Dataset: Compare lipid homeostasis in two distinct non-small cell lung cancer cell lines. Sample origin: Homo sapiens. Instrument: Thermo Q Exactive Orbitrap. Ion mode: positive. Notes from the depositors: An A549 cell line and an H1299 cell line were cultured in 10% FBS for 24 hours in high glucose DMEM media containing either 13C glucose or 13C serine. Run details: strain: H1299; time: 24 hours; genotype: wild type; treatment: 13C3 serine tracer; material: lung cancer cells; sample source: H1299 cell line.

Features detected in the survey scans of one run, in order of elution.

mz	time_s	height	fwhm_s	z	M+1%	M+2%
263.1314	93	2.2e5	8	-	-	-
370.1063	93	2.1e5	7	-	-	-
431.9953	94	9.8e5	19	-	-	-
335.0945	94	5.2e5	27	-	-	-
387.8818	94	4.5e5	15	-	-	-
433.9923	94	3.4e5	21	-	-	-
547.9125	94	3.3e5	12	-	-	-
461.7754	94	2.5e5	12	-	-	-
260.0738	94	2.5e5	20	-	-	-
392.0337	94	2.2e5	8	-	-	-
398.0059	94	1.8e5	9	-	-	-
549.9192	94	1.8e5	6	-	-	-
338.0503	94	1.4e6	29	1	11	33
527.1580	94	9.6e5	27	1	25	-
273.9617	94	8.0e5	21	-	-	-
447.9555	94	5.0e5	13	-	-	-
285.9027	94	4.8e5	15	-	-	-
491.9510	94	3.5e5	15	-	-	-
453.9675	94	3.2e5	15	-	-	-
507.9113	94	3.1e5	14	-	-	-
565.7518	94	2.7e5	13	-	-	-
503.7991	94	2.7e5	13	-	-	-
268.1040	94	2.7e5	15	-	-	-
396.0089	94	2.7e5	12	-	-	-
435.9987	94	2.5e5	15	-	-	-
623.7101	94	2.4e5	9	-	-	-
304.1752	94	2.1e5	10	-	-	-
665.8256	94	1.9e5	5	-	-	-
561.7578	94	1.9e5	7	-	-	-
492.8454	94	1.8e5	7	-	-	-
488.6549	95	1.0e6	9	-	-	-
499.0843	95	8.5e5	27	-	-	-
302.1207	95	8.2e5	23	-	-	-
329.9232	95	6.6e5	15	-	-	-
353.0928	95	6.3e5	32	-	-	-
389.8788	95	5.6e5	13	-	-	-
719.0958	95	4.2e5	20	-	-	-
295.0333	95	4.0e5	22	-	-	-
355.1430	95	3.6e5	11	-	-	-
391.9938	95	3.3e5	15	-	-	-
549.9097	95	3.2e5	13	-	-	-
494.6459	95	3.0e5	10	-	-	-
366.1154	95	3.0e5	15	-	-	-
607.8676	95	2.8e5	11	-	-	-
565.8698	95	2.7e5	9	-	-	-
455.9646	95	2.6e5	13	-	-	-
326.1230	95	2.4e5	9	-	-	-
314.0910	95	2.0e5	7	-	-	-
337.9049	95	2.0e5	13	-	-	-
377.0467	95	1.8e5	7	-	-	-
478.1059	95	1.7e5	7	-	-	-
314.7790	95	1.4e6	11	-	-	-
434.6902	95	8.8e5	9	-	-	-
306.9573	95	6.5e5	24	-	-	-
445.8404	95	4.9e5	13	-	-	-
486.6578	95	4.1e5	10	-	-	-
410.0988	95	2.9e5	11	-	-	-
494.8423	95	2.8e5	8	-	-	-
598.7471	95	2.6e5	10	-	-	-
403.8169	95	2.2e5	10	-	-	-
563.8728	95	1.9e5	5	-	-	-
261.0108	95	1.8e5	9	-	-	-
430.6963	96	1.6e6	9	-	-	-
374.7347	96	1.3e6	10	-	-	-
490.6520	96	1.3e6	10	-	-	-
370.7406	96	8.6e5	9	-	-	-
548.6106	96	8.1e5	10	-	-	-
428.6992	96	7.8e5	9	-	-	-
447.8375	96	6.2e5	13	-	-	-
550.6077	96	5.9e5	9	-	-	-
331.9202	96	4.5e5	14	-	-	-
482.8301	96	4.5e5	14	-	-	-
505.7961	96	4.0e5	12	-	-	-
343.8614	96	3.5e5	13	-	-	-
552.6047	96	2.9e5	11	-	-	-
345.8584	96	2.9e5	16	-	-	-
621.7133	96	2.7e5	9	-	-	-
385.1211	96	2.5e5	15	-	-	-
605.8714	96	2.2e5	10	-	-	-
319.0642	97	7.4e5	13	-	-	-
364.9159	97	5.9e5	17	-	-	-
376.7317	97	5.1e5	9	-	-	-
562.5876	97	3.6e5	13	-	-	-
449.8345	97	3.6e5	13	-	-	-
484.8272	97	3.1e5	15	-	-	-
512.6995	97	3.1e5	13	-	-	-
507.7933	97	2.5e5	10	-	-	-
510.6202	97	2.1e5	10	-	-	-
368.9098	97	2.0e5	8	-	-	-
432.6934	97	1.6e6	10	-	-	-
372.7377	97	1.6e6	11	-	-	-
312.7819	97	9.6e5	10	-	-	-
316.7761	97	8.9e5	10	-	-	-
661.1371	97	8.3e5	25	-	-	-
492.6490	97	8.2e5	9	-	-	-
448.6674	97	7.9e5	13	-	-	-
606.5692	97	6.9e5	9	-	-	-
454.7408	97	5.0e5	13	-	-	-
564.5847	97	4.6e5	11	-	-	-
624.5403	97	3.9e5	12	-	-	-
